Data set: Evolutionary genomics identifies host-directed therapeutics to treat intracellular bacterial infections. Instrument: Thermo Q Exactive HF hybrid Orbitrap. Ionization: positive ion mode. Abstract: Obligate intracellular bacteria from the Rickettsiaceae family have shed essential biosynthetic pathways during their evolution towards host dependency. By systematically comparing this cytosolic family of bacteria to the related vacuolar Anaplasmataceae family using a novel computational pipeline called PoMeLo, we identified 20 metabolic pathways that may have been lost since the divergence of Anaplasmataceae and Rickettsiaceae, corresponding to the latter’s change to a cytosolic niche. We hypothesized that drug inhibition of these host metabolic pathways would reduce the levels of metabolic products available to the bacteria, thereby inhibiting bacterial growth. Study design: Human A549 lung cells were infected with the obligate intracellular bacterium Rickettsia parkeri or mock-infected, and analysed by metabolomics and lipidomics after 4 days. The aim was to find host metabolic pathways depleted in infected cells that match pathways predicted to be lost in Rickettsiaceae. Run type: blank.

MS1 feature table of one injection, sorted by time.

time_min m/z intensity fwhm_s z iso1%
8.31 158.9641 8.9e4 23 - -
8.31 226.9512 6.7e4 21 - -
8.32 132.1019 8.7e5 5 - -
8.33 167.1297 1.2e5 3 - -
8.33 255.1009 4.2e5 3 - -
8.33 277.0827 2.8e5 3 - -
8.33 299.0647 7.9e4 2 - -
8.34 214.0702 1.6e5 3 - -
8.34 196.1525 7.5e4 5 - -
8.35 157.1699 5.2e5 3 1 11
8.35 125.0969 2.0e5 3 - -
8.35 196.1833 1.1e5 17 - -
8.35 213.2119 6.5e4 8 - -
8.36 61.0399 1.1e6 3 - -
8.36 114.0914 6.7e5 7 - -
8.36 83.0604 6.0e5 10 - -
8.36 219.1742 1.0e5 40 - -
8.36 169.0608 7.4e4 3 - -
8.36 64.0159 9.2e5 8 - -
8.36 88.0757 8.2e5 8 1 6
8.36 132.1019 8.0e5 2 - -
8.36 90.0550 4.9e5 11 - -
8.37 167.0128 7.6e4 24 - -
8.37 108.0444 6.4e4 12 - -
8.38 182.9851 3.8e5 25 - -
8.38 120.0032 2.5e5 3 - -
8.38 172.9564 6.7e4 24 - -
8.38 76.0393 5.4e5 3 - -
8.38 160.0228 1.2e5 18 - -
8.39 141.1134 1.5e5 17 - -
8.39 116.0818 6.4e4 22 - -
8.40 114.0914 6.5e5 6 - -
8.40 214.1438 1.1e5 12 - -
8.41 183.1579 3.3e5 3 - -
8.41 196.1611 2.6e5 7 - -
8.41 214.1052 1.8e5 21 - -
8.41 185.0922 1.5e5 44 - -
8.41 175.1077 7.3e4 5 - -
8.42 294.1819 1.0e5 3 - -
8.43 61.0398 1.2e6 1 - -
8.43 214.0327 1.7e5 21 - -
8.43 149.1172 7.8e4 15 - -
8.43 423.0636 7.2e4 4 - -
8.43 88.0757 7.5e5 2 - -
8.43 360.1498 5.9e5 3 1 15
8.44 433.0927 9.4e4 3 - -
8.44 450.0828 8.0e4 4 - -
8.45 136.0618 2.5e5 16 - -
8.45 179.1186 1.1e5 4 - -
8.45 326.2536 9.3e4 28 - -
8.45 158.1176 8.1e4 22 - -
8.45 255.1009 5.2e5 3 - -
8.45 252.1441 4.4e5 4 1 12
8.45 184.0580 4.3e5 23 1 6
8.45 228.2322 1.0e5 39 - -
8.46 277.0828 1.3e5 3 - -
8.46 236.9385 1.0e5 22 - -
8.47 61.0398 1.1e6 7 - -
8.47 77.0391 3.0e5 29 1 9
8.47 214.0671 9.7e4 4 - -
8.48 64.0159 8.3e5 4 - -
8.48 90.9767 2.7e5 20 - -
8.48 184.9855 1.4e5 18 - -
8.48 178.0355 6.8e4 7 - -
8.49 223.9882 3.2e5 19 - -
8.49 196.1802 2.5e5 46 - -
8.49 62.0602 7.9e4 26 - -
8.49 381.8691 6.6e4 7 - -
8.50 87.0917 6.6e5 2 - -
8.50 214.0703 1.4e5 9 - -
8.50 277.9652 6.9e4 21 - -
8.51 214.1102 1.2e5 8 - -
8.52 405.0008 1.2e5 2 - -
8.52 69.0448 6.9e4 8 - -
8.52 61.0398 1.2e6 2 - -
8.52 218.0673 1.0e6 3 - -
8.52 90.0550 4.9e5 31 - -
8.52 135.0808 1.9e5 1 - -
8.52 337.0132 1.2e5 2 - -
8.52 217.0609 1.2e5 2 - -
8.52 214.0299 1.2e5 4 - -
8.52 269.0491 1.1e5 3 - -
8.52 532.0914 1.1e5 2 - -
8.52 133.1053 8.1e4 9 - -
8.53 391.1634 5.2e5 2 - -
8.53 175.1025 3.4e5 3 - -
8.53 413.1453 1.7e5 2 - -
8.53 172.0908 1.2e5 3 - -
8.53 273.0204 1.2e5 2 - -
8.53 214.1446 1.2e5 5 - -
8.53 191.0541 9.9e4 3 - -
8.53 464.1036 9.6e4 2 - -
8.53 210.1486 9.3e4 29 - -
8.53 128.1070 8.7e4 20 - -
8.53 390.1570 8.1e4 2 - -
8.53 234.0413 8.0e4 2 - -
8.53 109.0761 6.8e4 9 - -
8.53 197.0843 6.4e4 2 - -
8.54 195.0792 1.1e6 3 - -
8.54 212.0593 9.1e5 2 - -
